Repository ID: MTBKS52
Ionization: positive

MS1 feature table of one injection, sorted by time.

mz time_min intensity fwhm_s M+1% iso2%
475.734 17.83 2.9e1 5 - -
240.895 17.83 2.6e1 4 - -
195.999 17.83 2.5e1 4 - -
108.966 17.83 2.5e1 3 - -
163.995 17.84 3.6e1 7 - -
249.908 17.87 2.3e1 3 - -
124.960 17.87 2.0e1 4 - -
167.993 17.87 1.6e1 3 - -
174.958 17.88 3.9e1 4 - -
434.729 17.88 2.5e1 4 - -
293.864 17.89 4.5e1 4 - -
348.807 17.89 2.4e1 4 - -
102.095 17.89 1.7e1 3 - -
133.934 17.89 4.3e1 3 - -
110.524 17.89 3.4e1 5 - -
109.024 17.89 2.0e1 15 - -
435.811 17.90 6.1e0 3 - -
260.881 17.92 3.2e1 3 - -
420.796 17.92 3.0e1 3 - -
158.007 17.92 1.7e1 5 - -
301.897 17.93 2.4e1 4 - -
129.959 17.93 2.0e1 5 - -
141.004 17.93 1.8e1 6 - -
153.958 17.94 2.0e1 6 - -
318.808 17.94 1.9e1 2 - -
230.886 17.94 1.8e1 4 - -
208.427 17.94 1.1e1 3 - -
355.295 17.94 7.1e0 4 - -
360.816 17.94 7.1e0 3 - -
304.892 17.94 3.4e1 4 - -
100.017 17.94 9.1e0 3 - -
494.818 17.95 4.2e1 7 - -
111.522 17.95 1.3e1 4 - -
110.526 17.96 4.4e1 7 - -
172.003 17.96 4.2e1 8 - -
145.938 17.96 2.6e1 5 - -
288.906 17.96 2.2e1 4 - -
180.999 17.96 1.9e1 9 - -
141.879 17.96 6.5e0 3 - -
169.983 17.97 4.5e1 5 18 -
256.899 17.97 3.8e1 4 - -
512.829 17.97 3.3e1 4 - -
260.886 17.97 3.3e1 3 - -
140.964 17.97 2.7e1 7 - -
110.967 17.97 6.1e0 4 - -
127.971 17.98 1.6e1 6 - -
117.966 17.98 1.3e1 3 - -
304.900 17.99 4.1e1 4 - -
163.992 17.99 1.7e1 5 - -
125.476 17.99 1.2e1 6 - -
136.464 17.99 1.2e1 5 - -
206.439 17.99 1.1e1 8 - -
470.699 17.99 6.1e0 5 - -
262.862 18.00 2.7e1 4 - -
294.875 18.00 1.8e1 8 - -
276.906 18.00 3.1e1 7 - -
597.651 18.01 2.1e1 4 48 -
131.940 18.01 2.0e1 4 - -
481.732 18.01 1.9e1 6 - -
108.968 18.01 7.1e0 5 - -
493.739 18.01 6.1e0 5 - -
288.899 18.02 2.1e1 5 - -
117.939 18.02 1.5e1 9 - -
478.729 18.02 1.3e1 3 - -
507.729 18.02 9.1e0 6 - -
276.336 18.02 6.1e0 4 - -
506.214 18.02 5.1e0 3 - -
275.896 18.03 4.2e1 8 - -
525.727 18.03 1.7e1 3 - -
595.663 18.03 1.1e1 3 - -
282.924 18.03 8.1e0 3 - -
183.993 18.04 3.2e1 6 - -
256.904 18.04 2.4e1 3 - -
361.803 18.04 1.9e1 6 - -
300.924 18.04 1.3e1 5 - -
513.833 18.04 6.1e0 4 - -
102.015 18.05 7.1e0 5 - -
493.739 18.05 6.1e0 5 - -
169.982 18.05 3.1e1 3 - -
305.899 18.05 2.0e1 3 - -
552.655 18.05 1.6e1 2 - -
109.028 18.05 1.3e1 5 - -
115.974 18.06 4.2e1 6 - -
304.903 18.06 3.6e1 13 - -
238.383 18.06 1.2e1 4 - -
206.938 18.06 5.1e0 4 - -
263.873 18.07 3.6e1 11 - -
244.879 18.07 3.2e1 5 - -
412.768 18.07 1.4e1 4 - -
111.526 18.07 8.1e0 4 - -
199.995 18.07 8.1e0 4 - -
137.968 18.08 8.1e0 4 - -
581.660 18.08 7.1e0 5 - -
142.863 18.08 5.1e0 5 - -
247.959 18.09 1.0e1 6 - -
510.718 18.09 8.8e0 4 - -
176.981 18.09 8.0e0 6 - -
122.965 18.09 6.1e0 4 - -
517.708 18.10 5.1e0 5 - -
260.890 18.11 2.3e1 5 - -
102.097 18.11 1.4e1 10 - -
165.456 18.11 1.3e1 7 - -
511.737 18.11 5.1e0 4 - -
115.971 18.12 4.2e1 10 - -
512.831 18.12 2.0e1 6 - -
285.912 18.12 2.0e1 8 - -
131.933 18.12 1.1e1 6 - -
108.963 18.12 8.1e0 5 - -
256.893 18.13 2.6e1 9 - -
217.867 18.13 1.8e1 2 - -
184.994 18.14 2.4e1 4 - -
171.996 18.14 1.7e1 5 - -
185.926 18.14 1.2e1 4 - -
136.463 18.14 7.1e0 6 - -
100.018 18.14 7.1e0 9 - -
242.903 18.14 7.1e0 6 - -
169.989 18.15 1.7e1 4 - -
112.022 18.16 1.5e1 4 - -
218.871 18.16 1.1e1 4 - -
412.764 18.16 1.1e1 5 - -
276.906 18.16 2.3e1 4 - -
105.965 18.16 9.6e0 3 - -
538.736 18.16 6.1e0 5 - -
149.954 18.17 1.5e1 5 - -
165.451 18.17 1.0e1 5 - -
552.649 18.17 9.1e0 3 - -
109.024 18.17 7.1e0 5 - -
303.899 18.19 2.6e1 4 - -
193.925 18.19 1.9e1 5 - -
220.043 18.19 5.1e0 7 - -
117.968 18.20 1.3e1 3 - -
183.996 18.20 1.2e1 2 - -
136.469 18.20 6.1e0 4 - -
103.963 18.20 6.1e0 8 - -
118.950 18.20 5.6e0 4 - -
364.794 18.21 9.1e0 4 - -
184.983 18.22 1.2e1 5 - -
109.024 18.22 7.1e0 5 - -
334.889 18.22 1.2e1 4 - -
334.804 18.22 5.5e0 4 - -
185.989 18.23 3.5e1 11 - -
112.021 18.24 1.2e1 6 - -
301.890 18.24 8.1e0 2 - -
193.931 18.25 2.3e1 4 - -
276.904 18.25 2.1e1 6 - -
145.963 18.25 1.9e1 5 - -
144.941 18.25 9.1e0 4 - -
236.951 18.25 8.1e0 5 - -
114.974 18.26 3.6e1 7 - -
107.952 18.26 4.1e0 3 - -
137.976 18.27 9.1e0 4 - -
435.726 18.27 5.1e0 3 - -
126.974 18.27 1.7e1 5 - -
118.944 18.28 1.9e1 6 - -
157.971 18.29 4.7e0 4 - -
100.510 18.30 1.5e1 3 - -
165.452 18.30 6.1e0 7 - -
127.976 18.30 6.1e0 6 - -
183.986 18.31 1.3e1 4 - -
515.684 18.31 5.7e0 3 - -
153.957 18.32 9.1e0 8 - -
129.959 18.32 8.1e0 5 - -
101.964 18.32 4.1e0 5 - -
147.964 18.33 6.7e0 5 - -
177.992 18.33 7.1e0 3 - -
107.955 18.33 6.2e0 3 - -
149.961 18.35 2.0e1 3 - -
275.901 18.35 1.4e1 5 - -
236.945 18.35 1.1e1 4 - -
110.978 18.35 4.1e0 6 - -
140.999 18.36 1.0e1 9 - -
202.029 18.36 9.1e0 4 - -
116.954 18.36 5.2e0 3 - -
138.987 18.38 7.4e0 4 - -
186.967 18.39 3.7e1 6 - -
117.943 18.39 2.4e1 7 - -
363.794 18.39 1.5e1 4 - -
146.945 18.39 1.1e1 7 - -
108.963 18.39 5.1e0 3 - -
291.879 18.40 1.0e1 4 - -
408.804 18.41 2.7e1 8 - -
112.021 18.41 6.1e0 4 - -
470.819 18.41 5.1e0 3 - -
165.448 18.42 5.1e0 4 - -
158.006 18.43 5.1e0 6 - -
156.011 18.45 1.5e1 3 - -
453.795 18.45 1.4e1 11 - -
235.869 18.46 9.2e0 4 - -
109.973 18.46 4.1e0 3 - -
304.898 18.49 1.2e1 4 - -
259.898 18.49 1.9e1 4 - -
117.939 18.50 2.6e1 5 - -
263.870 18.50 2.0e1 4 - -
193.926 18.50 1.6e1 6 - -
305.920 18.50 1.6e1 3 - -
291.877 18.50 7.1e0 4 - -
129.959 18.50 6.1e0 4 - -
135.949 18.51 1.9e1 5 - -
131.946 18.51 1.0e1 3 - -
159.977 18.52 2.5e1 6 - -
